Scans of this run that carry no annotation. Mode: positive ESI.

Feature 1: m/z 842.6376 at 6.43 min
mz        INTENSITY
184.0735  16
657.5753  1
659.4996  4
783.4980  3
784.5844  100
842.6342  17

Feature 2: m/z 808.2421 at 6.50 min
mz        INTENSITY
86.0990   2
125.0002  4
184.0736  100
806.0186  7

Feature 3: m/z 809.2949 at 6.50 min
mz        INTENSITY
86.0981   2
125.0006  5
184.0736  100
185.0763  11
806.0348  2
807.0201  5

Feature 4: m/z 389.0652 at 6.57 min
mz        INTENSITY
116.9685  35
134.9788  6
152.9900  2
195.0362  100
329.0070  3
371.0548  16
389.0663  5

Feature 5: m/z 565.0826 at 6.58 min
mz        INTENSITY
116.9680  3
195.0358  24
268.9461  4
295.0039  2
310.9966  4
329.0060  12
353.0476  2
369.8948  2
371.0546  100
565.0779  6

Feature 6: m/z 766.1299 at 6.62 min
mz        INTENSITY
125.0014  17
184.0744  100
185.0942  6
186.0776  4
504.3354  9
579.5453  8
580.5417  46
581.5433  10
625.5184  52
760.5848  82

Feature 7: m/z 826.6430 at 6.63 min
mz        INTENSITY
125.0004  3
184.0737  35
185.0756  3
186.0774  2
579.5424  2
627.5331  4
641.5547  8
768.5883  100
808.5884  4
822.5942  3

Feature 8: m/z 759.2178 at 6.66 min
mz        INTENSITY
124.9990  2
126.0058  1
184.0735  100
185.0791  5
740.6170  4
756.1346  1
757.5724  8

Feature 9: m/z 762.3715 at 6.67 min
mz        INTENSITY
86.0990   2
125.0004  4
184.0737  100
185.0768  27
186.0780  8
760.1575  3

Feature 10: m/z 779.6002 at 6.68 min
mz        INTENSITY
184.0768  8
478.3291  40
504.3411  100
596.5385  59
610.5278  45
638.5644  38
720.5289  82

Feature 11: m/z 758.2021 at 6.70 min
mz        INTENSITY
125.0040  5
184.0734  100
361.2783  25

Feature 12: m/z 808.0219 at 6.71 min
mz        INTENSITY
86.0975   1
125.0004  1
125.0090  1
184.0731  100
185.0774  2
794.5952  7

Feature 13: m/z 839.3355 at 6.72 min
mz        INTENSITY
125.0019  5
184.0728  100
184.0940  7
185.0758  47
186.0783  28
187.0767  8
654.5667  6
835.5840  4
835.6492  4
836.6159  8

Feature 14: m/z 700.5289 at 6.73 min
mz        INTENSITY
311.2602  8
313.2724  8
337.2724  59
364.2625  26
388.2639  6
460.2945  8
537.4857  7
559.5054  15
698.2936  3
700.5299  100

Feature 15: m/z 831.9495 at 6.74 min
mz        INTENSITY
125.0013  12
166.0614  4
184.0733  48
184.8541  6
184.9679  3
524.3686  11
526.3203  4
627.5375  4
810.5959  100
811.6066  10

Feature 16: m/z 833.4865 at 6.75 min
mz        INTENSITY
146.9819  10
184.0729  29
628.5338  7
649.5247  18
650.5189  100
773.5070  14
773.5311  7
774.5120  99
812.6147  6
830.9346  10

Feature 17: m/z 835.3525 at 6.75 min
mz        INTENSITY
86.0986   2
125.0011  4
184.0741  100
185.0774  11

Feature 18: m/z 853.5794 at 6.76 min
mz        INTENSITY
125.0000  4
184.0737  100
185.0743  12
186.0735  5
836.6169  42

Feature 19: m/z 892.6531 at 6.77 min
mz        INTENSITY
184.0757  12
266.0635  3
506.3642  16
526.3231  48
832.5527  15
834.5942  100
834.6310  30
892.6617  26

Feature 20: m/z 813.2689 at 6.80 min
mz        INTENSITY
86.0987   3
125.0005  5
184.0739  100
185.0766  27
186.0775  11
810.0237  3

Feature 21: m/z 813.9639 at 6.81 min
mz        INTENSITY
86.0983   2
125.0006  4
184.0740  100
185.0770  38
186.0784  26
187.0802  3
811.0282  6

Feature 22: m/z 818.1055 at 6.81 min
mz        INTENSITY
184.0743  100
185.0752  44
185.0907  14
186.0769  24
506.2957  9
506.3656  15
526.3293  30
675.9332  26
689.2740  10
813.6066  48

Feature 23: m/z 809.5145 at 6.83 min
mz        INTENSITY
125.0007  2
146.9811  2
184.0733  100
625.5175  2
626.5207  10
749.5030  3
750.5116  14
786.6045  3
791.6296  2
807.0971  2

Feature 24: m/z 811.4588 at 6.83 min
mz        INTENSITY
86.0989   3
125.0005  7
184.0741  100
185.0764  28
524.3693  2
525.3734  2
809.0302  12

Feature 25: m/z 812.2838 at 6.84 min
mz        INTENSITY
86.0988   3
125.0010  6
184.0741  100
185.0768  16
809.0281  3

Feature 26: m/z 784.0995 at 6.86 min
mz        INTENSITY
125.0016  4
184.0731  100
185.0776  6
526.3343  3

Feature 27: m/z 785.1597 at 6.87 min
mz        INTENSITY
125.0003  3
184.0734  100
185.0743  3
524.3719  5

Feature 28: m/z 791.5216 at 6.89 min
mz        INTENSITY
184.0736  43
185.0760  28
186.0781  29
187.0847  9
605.5490  15
606.5519  100
629.5980  11
650.5138  7
732.5579  4
791.5159  19

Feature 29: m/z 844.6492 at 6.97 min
mz        INTENSITY
184.0730  15
649.5155  2
773.5109  3
784.1329  1
785.5096  2
785.8055  1
786.6006  100
844.6431  30

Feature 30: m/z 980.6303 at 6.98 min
mz        INTENSITY
184.0732  12
784.1674  1
786.6022  100
848.6074  2
980.6301  25

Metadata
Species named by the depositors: Homo sapiens/Rattus norvegicus
Method: QTOF positive mode
Project: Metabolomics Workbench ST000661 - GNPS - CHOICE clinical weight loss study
